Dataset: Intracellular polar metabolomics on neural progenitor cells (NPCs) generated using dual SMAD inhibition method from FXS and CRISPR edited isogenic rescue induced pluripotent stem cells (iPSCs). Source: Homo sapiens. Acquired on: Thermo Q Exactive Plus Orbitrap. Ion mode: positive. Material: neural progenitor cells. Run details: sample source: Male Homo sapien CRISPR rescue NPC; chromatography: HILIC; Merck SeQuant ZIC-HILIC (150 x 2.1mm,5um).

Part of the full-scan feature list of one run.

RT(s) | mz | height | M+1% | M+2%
618 | 157.061 | 5.2e4 | - | -
618 | 163.123 | 3.9e4 | - | -
618 | 122.096 | 3.9e4 | - | -
619 | 191.081 | 1.2e5 | - | -
619 | 396.860 | 6.4e4 | - | -
619 | 89.060 | 4.5e4 | - | -
619 | 146.137 | 4.4e4 | - | -
621 | 179.118 | 3.3e5 | - | -
621 | 162.102 | 2.0e5 | - | -
621 | 167.118 | 1.7e5 | - | -
621 | 163.086 | 1.5e5 | - | -
621 | 121.076 | 1.5e5 | - | -
621 | 175.086 | 1.3e5 | - | -
621 | 234.133 | 1.0e5 | - | -
621 | 205.097 | 6.1e4 | - | -
621 | 215.677 | 5.9e4 | - | -
621 | 338.876 | 5.3e4 | - | -
621 | 150.112 | 5.2e4 | - | -
621 | 178.097 | 5.0e4 | - | -
621 | 300.891 | 4.8e4 | - | -
621 | 83.086 | 3.1e4 | - | -
622 | 73.077 | 1.6e5 | - | -
622 | 135.092 | 1.5e5 | - | -
622 | 180.113 | 8.5e4 | - | -
622 | 136.057 | 7.3e4 | - | -
622 | 196.144 | 6.6e4 | - | -
622 | 300.983 | 4.8e4 | - | -
622 | 96.064 | 4.1e4 | - | -
622 | 245.113 | 3.8e4 | - | -
622 | 71.061 | 3.8e4 | - | -
622 | 89.108 | 3.7e4 | - | -
623 | 336.139 | 7.6e4 | - | -
623 | 418.842 | 6.3e4 | - | -
623 | 134.045 | 5.9e4 | - | -
623 | 184.097 | 5.0e4 | - | -
623 | 122.086 | 4.5e4 | - | -
623 | 145.049 | 3.7e4 | - | -
623 | 373.911 | 3.4e4 | - | -
625 | 291.082 | 5.3e4 | - | -
625 | 217.097 | 3.6e4 | - | -
625 | 172.133 | 3.6e4 | - | -
626 | 148.087 | 5.8e4 | - | -
626 | 220.003 | 5.8e4 | - | -
626 | 365.207 | 4.2e4 | - | -
626 | 75.094 | 4.0e4 | - | -
626 | 240.142 | 3.7e4 | - | -
628 | 192.149 | 5.1e4 | - | -
628 | 236.139 | 5.0e4 | - | -
628 | 126.066 | 4.8e4 | - | -
628 | 156.138 | 4.7e4 | - | -
628 | 383.217 | 4.5e4 | - | -
628 | 168.138 | 4.4e4 | - | -
629 | 188.176 | 3.3e5 | - | -
629 | 118.092 | 5.6e4 | - | -
629 | 100.051 | 5.0e4 | - | -
629 | 120.081 | 4.7e4 | - | -
629 | 278.909 | 4.3e4 | - | -
629 | 128.107 | 3.5e4 | - | -
631 | 118.082 | 1.4e5 | - | -
631 | 316.894 | 1.2e5 | - | -
631 | 130.123 | 8.1e4 | - | -
631 | 136.056 | 7.8e4 | - | -
631 | 357.933 | 6.0e4 | - | -
631 | 123.051 | 5.9e4 | - | -
631 | 101.060 | 4.6e4 | - | -
632 | 203.150 | 2.4e5 | - | -
632 | 528.149 | 1.4e5 | - | -
632 | 278.247 | 5.5e4 | - | -
632 | 184.108 | 5.3e4 | - | -
632 | 228.134 | 5.2e4 | - | -
632 | 192.138 | 5.2e4 | - | -
632 | 337.933 | 4.4e4 | - | -
634 | 190.097 | 8.5e4 | - | -
634 | 136.067 | 6.1e4 | - | -
634 | 340.080 | 5.7e4 | - | -
634 | 206.129 | 5.4e4 | - | -
634 | 124.044 | 5.2e4 | - | -
634 | 196.097 | 3.5e4 | - | -
635 | 380.857 | 5.6e4 | - | -
635 | 275.934 | 5.2e4 | - | -
635 | 129.055 | 5.1e4 | - | -
635 | 185.165 | 5.1e4 | - | -
635 | 142.123 | 5.1e4 | - | -
635 | 149.082 | 4.0e4 | - | -
636 | 710.076 | 1.8e5 | - | -
636 | 710.219 | 1.5e5 | - | -
636 | 210.133 | 5.1e4 | - | -
636 | 183.077 | 4.5e4 | - | -
636 | 192.065 | 4.0e4 | - | -
636 | 97.040 | 3.9e4 | - | -
636 | 115.050 | 3.6e4 | - | -
638 | 709.933 | 2.7e5 | - | -
638 | 710.362 | 7.0e4 | - | -
638 | 709.646 | 6.2e4 | - | -
638 | 238.038 | 6.2e4 | - | -
638 | 148.108 | 4.0e4 | - | -
638 | 233.092 | 3.8e4 | - | -
639 | 150.077 | 1.8e5 | - | -
639 | 137.071 | 1.6e5 | - | -
639 | 827.919 | 1.1e5 | 91 | -
639 | 206.081 | 3.8e4 | - | -
641 | 709.790 | 1.8e5 | - | -
641 | 828.087 | 1.0e5 | 93 | -
641 | 177.095 | 4.0e4 | - | -
641 | 178.086 | 3.3e4 | - | -
642 | 248.076 | 1.9e5 | - | -
642 | 206.152 | 9.9e4 | - | -
642 | 444.031 | 8.1e4 | - | -
642 | 71.061 | 4.0e4 | - | -
642 | 201.160 | 3.9e4 | - | -
642 | 186.112 | 3.6e4 | - | -
644 | 156.042 | 1.8e5 | - | -
644 | 710.506 | 9.3e4 | - | -
644 | 176.139 | 4.6e4 | - | -
644 | 81.034 | 3.9e4 | - | -
644 | 88.040 | 3.5e4 | - | -
644 | 219.112 | 3.2e4 | - | -
645 | 118.083 | 1.1e5 | - | -
645 | 212.084 | 6.4e4 | - | -
645 | 181.133 | 4.5e4 | - | -
645 | 148.116 | 3.9e4 | - | -
645 | 192.098 | 3.8e4 | - | -
646 | 307.083 | 2.0e5 | 33 | -
646 | 91.055 | 1.1e5 | - | -
646 | 635.140 | 7.9e4 | - | -
646 | 96.064 | 6.0e4 | - | -
646 | 277.103 | 5.8e4 | - | -
646 | 173.201 | 4.5e4 | - | -
646 | 168.102 | 4.4e4 | - | -
646 | 190.134 | 4.2e4 | - | -
646 | 164.082 | 3.1e4 | - | -
648 | 220.004 | 4.7e4 | - | -
649 | 263.087 | 8.6e4 | - | -
649 | 103.087 | 5.7e4 | - | -
649 | 150.055 | 5.0e4 | - | -
649 | 156.102 | 4.9e4 | - | -
651 | 212.103 | 6.7e4 | - | -
651 | 215.677 | 3.6e4 | - | -
652 | 249.071 | 3.1e5 | - | -
652 | 150.077 | 1.2e5 | - | -
652 | 245.076 | 6.0e4 | - | -
652 | 180.065 | 3.6e4 | - | -
652 | 160.062 | 3.5e4 | - | -
654 | 254.938 | 4.8e4 | - | -
655 | 172.112 | 5.0e4 | - | -
655 | 159.092 | 4.8e4 | - | -
655 | 167.093 | 3.6e4 | - | -
657 | 164.128 | 4.0e5 | - | -
657 | 484.975 | 2.8e5 | - | -
657 | 502.002 | 1.1e5 | - | -
657 | 215.094 | 4.4e4 | - | -
657 | 506.944 | 4.3e4 | - | -
657 | 207.017 | 4.1e4 | - | -
657 | 206.067 | 4.1e4 | - | -
657 | 180.044 | 4.0e4 | - | -
658 | 278.909 | 5.1e4 | - | -
658 | 186.112 | 3.2e4 | - | -
658 | 101.116 | 3.0e4 | - | -
659 | 137.071 | 1.5e5 | - | -
659 | 547.971 | 4.5e4 | - | -
659 | 128.143 | 4.4e4 | - | -
659 | 269.211 | 3.2e4 | - | -
661 | 122.086 | 4.0e4 | - | -
661 | 123.060 | 3.8e4 | - | -
662 | 225.123 | 4.1e4 | - | -
662 | 175.108 | 3.5e4 | - | -
664 | 380.857 | 5.3e4 | - | -
664 | 338.876 | 4.3e4 | - | -
664 | 237.196 | 3.8e4 | - | -
664 | 97.040 | 3.7e4 | - | -
667 | 383.217 | 5.1e4 | - | -
667 | 192.138 | 5.0e4 | - | -
667 | 75.094 | 4.7e4 | - | -
667 | 365.206 | 4.5e4 | - | -
667 | 71.061 | 4.5e4 | - | -
667 | 400.243 | 4.1e4 | - | -
667 | 146.165 | 4.0e4 | - | -
668 | 118.082 | 1.1e5 | - | -
668 | 248.077 | 4.6e4 | - | -
668 | 196.107 | 4.3e4 | - | -
668 | 245.113 | 4.1e4 | - | -
668 | 196.097 | 3.9e4 | - | -
668 | 147.149 | 3.8e4 | - | -
668 | 167.093 | 3.5e4 | - | -
670 | 91.055 | 1.2e5 | - | -
670 | 206.025 | 9.1e4 | - | -
670 | 75.058 | 4.8e4 | - | -
670 | 221.092 | 4.2e4 | - | -
670 | 147.068 | 3.5e4 | - | -
670 | 272.185 | 3.4e4 | - | -
671 | 150.077 | 1.2e5 | - | -
671 | 444.031 | 4.8e4 | - | -
671 | 215.157 | 3.8e4 | - | -
671 | 223.107 | 3.8e4 | - | -
671 | 113.035 | 3.3e4 | - | -
672 | 277.061 | 5.3e4 | - | -
672 | 183.076 | 5.0e4 | - | -
672 | 142.134 | 4.7e4 | - | -
672 | 296.045 | 4.7e4 | - | -
672 | 200.139 | 4.5e4 | - | -
674 | 124.044 | 5.6e4 | - | -
674 | 152.082 | 4.7e4 | - | -
674 | 105.066 | 4.3e4 | - | -
674 | 268.084 | 3.5e4 | - | -
675 | 127.087 | 4.6e5 | - | -
675 | 222.112 | 7.7e4 | - | -
675 | 222.123 | 5.4e4 | - | -
675 | 259.956 | 4.8e4 | - | -
675 | 122.096 | 4.7e4 | - | -
675 | 156.149 | 4.4e4 | - | -
675 | 176.070 | 4.0e4 | - | -
675 | 178.086 | 4.0e4 | - | -
675 | 147.055 | 4.0e4 | - | -
677 | 189.160 | 4.3e5 | 12 | -
677 | 250.093 | 1.8e5 | - | -
677 | 483.991 | 8.8e4 | - | -
677 | 219.105 | 5.2e4 | - | -
677 | 126.066 | 5.2e4 | - | -
677 | 183.132 | 3.7e4 | - | -
678 | 216.087 | 5.2e4 | - | -
678 | 123.060 | 4.2e4 | - | -
680 | 306.093 | 4.2e5 | - | -
680 | 263.087 | 1.3e5 | - | -
680 | 275.934 | 5.5e4 | - | -
680 | 182.023 | 4.8e4 | - | -
680 | 115.050 | 4.2e4 | - | -
681 | 351.150 | 1.0e5 | - | -
681 | 328.075 | 6.5e4 | - | -
681 | 237.163 | 5.4e4 | - | -
681 | 178.035 | 3.7e4 | - | -
681 | 358.233 | 3.6e4 | - | -
683 | 127.087 | 4.0e5 | - | -
683 | 156.065 | 5.7e4 | - | -
683 | 133.079 | 5.2e4 | - | -
683 | 154.050 | 4.6e4 | - | -
683 | 195.088 | 3.7e4 | - | -
684 | 72.045 | 6.1e4 | - | -
684 | 205.097 | 5.0e4 | - | -
684 | 123.060 | 4.5e4 | - | -
684 | 193.122 | 3.9e4 | - | -
684 | 168.138 | 3.9e4 | - | -
685 | 124.059 | 4.6e5 | - | -
685 | 313.175 | 6.0e4 | - | -
685 | 172.169 | 3.7e4 | - | -
685 | 396.873 | 3.5e4 | - | -
687 | 144.138 | 1.5e5 | - | -
687 | 122.086 | 5.2e4 | - | -
687 | 101.116 | 4.5e4 | - | -
687 | 240.142 | 3.9e4 | - | -
687 | 399.890 | 3.9e4 | - | -
687 | 223.165 | 3.7e4 | - | -
687 | 237.196 | 3.6e4 | - | -
687 | 163.075 | 3.6e4 | - | -
687 | 205.004 | 3.2e4 | - | -
688 | 333.169 | 3.9e4 | - | -
688 | 254.938 | 3.8e4 | - | -
688 | 148.116 | 3.6e4 | - | -
690 | 150.102 | 6.0e4 | - | -
690 | 164.107 | 4.4e4 | - | -
690 | 203.102 | 3.5e4 | - | -
690 | 174.076 | 3.3e4 | - | -
691 | 117.066 | 4.2e4 | - | -
691 | 272.185 | 3.9e4 | - | -
691 | 133.101 | 3.8e4 | - | -
691 | 208.097 | 3.3e4 | - | -
694 | 369.249 | 2.6e5 | 25 | -
694 | 424.101 | 1.6e5 | - | -
694 | 185.128 | 1.6e5 | - | -
694 | 300.983 | 4.9e4 | - | -
694 | 285.200 | 4.3e4 | - | -
696 | 127.087 | 4.1e5 | 10 | -
696 | 159.092 | 6.5e4 | - | -
696 | 112.039 | 4.7e4 | - | -
696 | 122.096 | 4.3e4 | - | -
696 | 206.067 | 3.8e4 | - | -
696 | 207.113 | 3.5e4 | - | -
696 | 257.967 | 3.2e4 | - | -
697 | 222.112 | 6.1e4 | - | -
697 | 177.066 | 4.5e4 | - | -
697 | 206.081 | 3.9e4 | - | -
698 | 136.056 | 4.9e4 | - | -
698 | 232.082 | 3.9e4 | - | -
698 | 319.923 | 3.6e4 | - | -
698 | 89.073 | 3.2e4 | - | -
700 | 306.075 | 1.1e5 | - | -
700 | 300.891 | 7.1e4 | - | -
700 | 195.076 | 3.8e4 | - | -
700 | 205.086 | 3.4e4 | - | -
700 | 177.957 | 3.0e4 | - | -
701 | 150.077 | 1.6e5 | - | -
701 | 122.086 | 5.2e4 | - | -
701 | 196.097 | 5.0e4 | - | -
701 | 176.070 | 4.3e4 | - | -
701 | 230.102 | 3.1e4 | - | -
703 | 91.054 | 1.0e5 | - | -
703 | 357.249 | 5.5e4 | - | -
703 | 152.082 | 4.7e4 | - | -
703 | 178.035 | 4.2e4 | - | -
703 | 217.950 | 3.4e4 | - | -
704 | 268.092 | 8.4e4 | - | -
704 | 222.123 | 5.9e4 | - | -
704 | 709.933 | 5.8e4 | - | -
704 | 167.093 | 4.8e4 | - | -
704 | 234.185 | 3.7e4 | - | -
704 | 342.139 | 3.1e4 | - | -
706 | 178.086 | 5.4e4 | - | -
706 | 203.102 | 4.1e4 | - | -
706 | 174.076 | 3.9e4 | - | -
706 | 178.097 | 3.7e4 | - | -
706 | 147.068 | 3.7e4 | - | -
706 | 160.116 | 3.5e4 | - | -
707 | 91.054 | 1.0e5 | - | -
707 | 146.165 | 4.7e4 | - | -
707 | 75.094 | 3.6e4 | - | -
707 | 198.112 | 3.3e4 | - | -
709 | 156.149 | 4.8e4 | - | -
709 | 150.055 | 4.2e4 | - | -
709 | 193.122 | 4.1e4 | - | -
709 | 115.050 | 3.4e4 | - | -
710 | 405.009 | 3.6e5 | - | -
710 | 147.055 | 4.7e4 | - | -
711 | 422.035 | 9.3e4 | - | -
711 | 147.092 | 7.5e4 | - | -
711 | 150.103 | 4.8e4 | - | -
711 | 581.041 | 4.8e4 | - | -
711 | 219.105 | 4.3e4 | - | -
711 | 168.102 | 4.2e4 | - | -
711 | 215.094 | 4.0e4 | - | -
711 | 208.096 | 2.7e4 | - | -
713 | 203.175 | 3.2e5 | - | -
713 | 598.067 | 1.4e5 | - | -
713 | 123.060 | 4.7e4 | - | -
713 | 175.108 | 4.1e4 | - | -
714 | 603.023 | 5.8e4 | - | -
714 | 204.123 | 5.3e4 | - | -
714 | 180.044 | 4.2e4 | - | -
714 | 333.168 | 3.4e4 | - | -
716 | 149.107 | 5.7e4 | - | -
716 | 227.102 | 5.4e4 | - | -
716 | 207.017 | 5.2e4 | - | -
716 | 172.112 | 4.3e4 | - | -
716 | 269.211 | 4.0e4 | - | -
717 | 243.157 | 9.6e4 | - | -
717 | 196.107 | 4.3e4 | - | -
717 | 133.079 | 4.3e4 | - | -
717 | 148.116 | 4.3e4 | - | -
717 | 257.967 | 3.8e4 | - | -
717 | 206.081 | 3.6e4 | - | -
719 | 88.079 | 4.6e4 | - | -
719 | 277.061 | 3.8e4 | - | -
719 | 117.139 | 3.5e4 | - | -
719 | 108.081 | 3.1e4 | - | -
719 | 198.112 | 3.1e4 | - | -
719 | 324.217 | 3.1e4 | - | -
719 | 109.101 | 3.0e4 | - | -
720 | 85.029 | 3.6e4 | - | -
720 | 157.061 | 3.4e4 | - | -
720 | 266.123 | 3.3e4 | - | -
720 | 142.134 | 3.2e4 | - | -
722 | 523.997 | 4.3e4 | - | -
722 | 123.060 | 4.2e4 | - | -
722 | 152.107 | 3.5e4 | - | -
723 | 74.099 | 5.6e4 | - | -
723 | 132.089 | 4.9e4 | - | -
723 | 128.107 | 4.6e4 | - | -
723 | 95.086 | 4.1e4 | - | -
723 | 115.050 | 3.1e4 | - | -
724 | 300.983 | 4.9e4 | - | -
724 | 440.824 | 4.1e4 | - | -
724 | 175.108 | 3.8e4 | - | -
724 | 178.035 | 3.6e4 | - | -
726 | 394.884 | 5.7e4 | - | -
726 | 148.087 | 5.0e4 | - | -
726 | 119.035 | 4.1e4 | - | -
727 | 147.068 | 4.7e4 | - | -
727 | 225.123 | 4.5e4 | - | -
727 | 205.004 | 4.3e4 | - | -
727 | 221.092 | 3.8e4 | - | -
729 | 192.098 | 4.2e4 | - | -
729 | 279.101 | 3.6e4 | - | -
729 | 176.070 | 3.5e4 | - | -
729 | 223.107 | 3.2e4 | - | -
730 | 429.278 | 4.6e4 | - | -
730 | 216.087 | 4.3e4 | - | -
732 | 487.213 | 5.6e4 | - | -
732 | 248.077 | 4.4e4 | - | -
732 | 217.950 | 4.0e4 | - | -
732 | 160.116 | 3.6e4 | - | -
733 | 142.948 | 1.3e5 | - | -
733 | 118.082 | 9.9e4 | - | -
733 | 122.077 | 6.2e4 | - | -
733 | 136.056 | 5.6e4 | - | -
733 | 164.070 | 5.3e4 | - | -
733 | 396.873 | 4.4e4 | - | -
733 | 215.157 | 4.4e4 | - | -
733 | 240.142 | 4.4e4 | - | -
733 | 174.076 | 4.2e4 | - | -
733 | 275.934 | 4.0e4 | - | -
733 | 120.066 | 3.9e4 | - | -
735 | 91.055 | 1.1e5 | - | -
